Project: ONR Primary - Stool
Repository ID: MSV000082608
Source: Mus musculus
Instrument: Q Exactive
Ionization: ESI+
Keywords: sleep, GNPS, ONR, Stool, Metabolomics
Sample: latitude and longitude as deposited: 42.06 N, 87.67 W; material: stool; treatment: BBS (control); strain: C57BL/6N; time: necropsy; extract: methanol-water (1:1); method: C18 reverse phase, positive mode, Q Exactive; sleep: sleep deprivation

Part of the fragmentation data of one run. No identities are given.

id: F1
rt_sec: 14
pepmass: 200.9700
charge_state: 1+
mz_values: [190.9882, 162.9935, 200.9724, 134.9985, 84.9596, 172.9777, 191.9891, 153.0091, 116.9880, 144.9829, 163.9942, 102.9701]
intensity_values: [100.00, 27.17, 24.78, 24.69, 17.63, 14.94, 10.57, 8.76, 6.48, 4.17, 2.82, 2.63]

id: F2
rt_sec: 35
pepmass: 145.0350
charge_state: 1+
mz_values: [122.0190, 84.9597, 97.0075, 103.0539, 121.9660, 126.0373, 113.0289]
intensity_values: [100.00, 22.01, 9.29, 8.80, 2.86, 2.34, 2.08]

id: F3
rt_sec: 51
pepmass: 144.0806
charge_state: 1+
mz_values: [122.0190, 84.9596, 144.0805, 120.0234, 97.0074, 102.9700, 98.0963, 78.9971, 126.0369, 56.9651, 115.9236, 100.9303]
intensity_values: [100.00, 94.82, 62.84, 22.95, 14.03, 12.19, 4.36, 3.03, 2.29, 2.28, 2.25, 2.20]

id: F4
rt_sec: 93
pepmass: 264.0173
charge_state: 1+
mz_values: [264.0174, 238.0391, 101.0022]
intensity_values: [100.00, 11.66, 6.86]

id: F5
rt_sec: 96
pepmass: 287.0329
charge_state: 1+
mz_values: [264.0169, 282.0277, 238.0395, 236.0233, 59.0051, 50.0485]
intensity_values: [100.00, 74.17, 13.77, 9.53, 6.51, 5.24]

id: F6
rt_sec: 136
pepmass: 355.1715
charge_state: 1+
mz_values: [355.1712, 308.1971, 84.0990]
intensity_values: [100.00, 11.52, 6.24]

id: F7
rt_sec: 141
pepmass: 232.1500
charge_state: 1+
mz_values: [168.1379, 186.1487, 173.1321, 232.1538, 84.9596]
intensity_values: [100.00, 82.52, 13.31, 8.42, 5.30]

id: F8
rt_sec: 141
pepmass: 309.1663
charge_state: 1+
mz_values: [209.1289, 221.2064, 123.0547, 131.9625, 78.0751, 60.0852]
intensity_values: [100.00, 26.74, 23.68, 22.14, 20.55, 19.89]

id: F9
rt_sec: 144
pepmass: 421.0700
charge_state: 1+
mz_values: [248.0226, 266.0328, 421.0728, 222.0442, 230.0129, 220.0289, 402.0820, 394.6607, 242.9064, 152.8838, 65.0267, 70.0652, 89.9419, 50.9788]
intensity_values: [100.00, 72.75, 34.30, 18.73, 6.29, 5.91, 5.33, 5.12, 5.06, 4.86, 4.38, 4.36, 4.22, 3.53]

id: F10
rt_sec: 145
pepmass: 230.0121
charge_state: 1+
mz_values: [220.0281, 222.0435, 202.0170, 204.0331, 84.9598, 126.8265, 192.0602, 59.0841]
intensity_values: [100.00, 69.38, 26.56, 12.79, 9.19, 7.29, 6.77, 5.29]

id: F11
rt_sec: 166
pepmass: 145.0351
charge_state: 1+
mz_values: [122.0190, 84.9596, 97.0075, 121.9659, 104.0084, 78.9972, 117.0696]
intensity_values: [100.00, 17.52, 7.64, 4.93, 3.81, 3.66, 3.22]

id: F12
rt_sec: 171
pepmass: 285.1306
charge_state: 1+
mz_values: [285.1303, 246.2962, 71.0871, 73.9376]
intensity_values: [100.00, 6.34, 5.07, 4.85]
